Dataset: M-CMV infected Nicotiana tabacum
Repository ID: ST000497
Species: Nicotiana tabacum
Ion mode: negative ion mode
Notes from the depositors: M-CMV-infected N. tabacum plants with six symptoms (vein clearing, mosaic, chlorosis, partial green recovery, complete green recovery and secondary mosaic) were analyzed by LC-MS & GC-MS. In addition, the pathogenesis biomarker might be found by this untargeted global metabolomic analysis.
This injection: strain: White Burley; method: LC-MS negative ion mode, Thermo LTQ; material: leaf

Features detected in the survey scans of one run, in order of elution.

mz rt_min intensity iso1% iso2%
401.1 0.82 1.4e3 26 -
477.1 0.82 1.3e3 - -
528.0 0.82 1.1e3 33 -
745.3 0.82 1.0e3 55 -
515.2 0.82 1.0e3 - -
409.1 0.82 9.1e2 - -
487.1 0.82 8.5e2 - -
462.5 0.82 8.0e2 - -
729.4 0.82 7.4e2 - -
550.2 0.82 6.1e2 - -
759.2 0.82 5.9e2 - -
566.1 0.82 5.8e2 - -
533.1 0.82 5.6e2 - -
537.3 0.82 5.4e2 - -
789.0 0.82 5.4e2 - -
565.1 0.82 5.3e2 - -
691.3 0.82 4.5e2 - -
751.0 0.82 4.1e2 - -
420.9 0.83 1.8e3 - -
440.8 0.83 1.8e3 23 -
727.2 0.83 1.1e3 - -
479.0 0.83 7.5e2 - -
439.1 0.83 7.2e2 - -
473.0 0.83 5.7e2 - -
463.0 0.83 5.4e2 - -
524.3 0.83 5.0e2 - -
782.2 0.83 4.6e2 - -
418.5 0.84 8.9e2 - -
436.8 0.84 6.1e2 - -
315.1 0.84 5.8e2 - -
220.2 0.84 5.7e2 - -
259.0 0.85 6.4e2 - -
303.1 0.85 4.6e2 - -
319.5 0.85 4.1e2 - -
252.3 0.87 5.7e2 - -
310.9 0.88 3.2e3 15 -
221.0 0.88 1.2e3 - -
309.1 0.88 6.1e2 - -
260.0 0.89 1.0e3 - -
417.1 0.89 9.6e2 - -
